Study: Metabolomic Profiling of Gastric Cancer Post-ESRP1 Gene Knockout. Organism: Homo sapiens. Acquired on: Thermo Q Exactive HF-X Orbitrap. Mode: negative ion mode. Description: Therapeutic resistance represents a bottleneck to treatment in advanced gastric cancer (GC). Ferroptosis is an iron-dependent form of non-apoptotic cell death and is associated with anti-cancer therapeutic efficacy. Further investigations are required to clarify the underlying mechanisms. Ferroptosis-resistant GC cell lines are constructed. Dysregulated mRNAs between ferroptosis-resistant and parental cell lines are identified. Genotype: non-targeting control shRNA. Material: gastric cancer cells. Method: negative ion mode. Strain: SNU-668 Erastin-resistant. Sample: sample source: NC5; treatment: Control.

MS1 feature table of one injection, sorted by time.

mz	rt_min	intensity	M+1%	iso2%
403.9287	5.70	3.8e5	43	-
395.8974	5.70	2.9e5	-	-
187.0969	5.70	3.7e6	10	-
112.9220	5.70	3.4e6	-	-
289.9489	5.70	3.0e6	-	-
175.9679	5.70	2.9e6	-	-
151.9466	5.70	1.1e6	-	-
291.9462	5.70	8.2e5	14	-
114.9876	5.70	5.4e5	-	-
135.8938	5.70	5.0e5	-	-
92.9588	5.70	4.9e5	-	-
177.9655	5.70	4.8e5	-	-
138.8891	5.70	4.0e5	-	-
245.0433	5.70	3.9e5	-	-
274.8955	5.70	3.4e5	-	-
173.0297	5.70	3.2e5	-	-
368.8780	5.71	8.4e5	-	-
139.9412	5.71	4.4e5	-	-
134.8640	5.72	1.2e6	-	-
235.8412	5.72	7.8e5	-	-
227.9037	5.72	2.9e5	-	-
134.8936	5.72	3.7e6	-	-
112.9845	5.72	3.3e6	-	-
487.3047	5.72	2.3e6	23	30
159.9782	5.72	2.3e6	-	-
111.9257	5.72	7.1e5	-	-
114.9876	5.72	5.4e5	-	-
102.9876	5.72	3.5e5	-	-
374.2210	5.73	3.5e6	20	32
514.3234	5.73	7.1e5	-	-
310.8596	5.73	4.4e5	-	-
176.9687	5.73	3.5e5	-	-
139.0060	5.73	5.1e5	-	-
144.9117	5.73	4.9e5	-	-
300.8308	5.73	3.2e5	-	-
750.8880	5.73	3.0e5	-	-
162.8466	5.73	3.5e5	-	-
160.8320	5.74	3.2e5	-	-
401.2398	5.74	6.7e5	-	-
406.1980	5.74	5.7e5	-	-
169.9337	5.74	4.3e5	-	-
148.9151	5.74	3.0e5	-	-
111.0189	5.75	1.8e6	-	-
378.9069	5.75	7.2e5	-	-
162.8297	5.75	3.3e5	-	-
315.1745	5.75	2.1e6	17	-
130.0863	5.75	1.7e6	-	-
266.9245	5.76	9.4e5	-	-
699.8047	5.76	7.2e5	95	-
236.9319	5.76	5.6e5	-	-
880.8766	5.76	1.6e6	74	-
376.9099	5.76	8.3e5	-	-
290.9498	5.76	7.6e5	-	-
89.0390	5.76	3.2e5	-	-
892.3641	5.77	4.0e5	68	-
387.9401	5.77	3.3e5	-	-
610.2533	5.78	2.2e6	74	-
590.2620	5.78	7.0e5	58	-
145.0861	5.79	1.2e6	-	-
621.2428	5.79	6.8e5	75	-
639.2254	5.79	4.0e5	85	-
160.8329	5.80	6.3e5	-	-
162.8300	5.80	5.6e5	-	-
542.2451	5.80	5.5e5	44	-
816.8298	5.80	5.1e5	-	-
409.2088	5.81	4.9e5	-	-
112.9845	5.82	3.4e6	-	-
216.9367	5.82	2.1e6	-	-
214.1443	5.82	4.2e5	-	-
638.2842	5.83	6.4e5	51	-
190.9278	5.83	5.2e5	-	-
113.9228	5.83	4.8e5	-	-
128.8771	5.83	3.9e5	-	-
106.9560	5.83	3.5e5	-	-
140.9487	5.83	3.1e5	-	-
166.8322	5.83	2.8e6	-	-
408.2054	5.83	2.2e6	-	-
627.2980	5.83	1.2e6	54	-
343.2231	5.83	9.2e5	-	-
397.1132	5.83	6.7e5	-	-
190.1391	5.83	4.0e5	-	-
137.0234	5.83	2.8e5	-	-
329.1898	5.84	2.0e6	15	-
526.1641	5.84	1.5e6	30	-
272.8894	5.84	9.1e5	-	-
275.8828	5.84	2.8e5	-	-
82.9708	5.85	3.7e6	-	-
232.8433	5.85	2.7e6	24	-
390.1950	5.85	1.5e6	22	-
255.0693	5.85	1.3e6	-	-
343.2121	5.85	3.2e5	-	-
238.8347	5.86	8.8e5	-	-
154.9692	5.86	8.3e5	-	-
196.8789	5.86	4.7e5	-	-
273.1342	5.86	4.2e5	-	-
260.8634	5.86	3.6e5	-	-
234.8404	5.87	3.8e6	28	64
102.9557	5.87	3.6e6	-	-
161.8416	5.87	2.4e6	-	-
163.8388	5.87	2.2e6	-	-
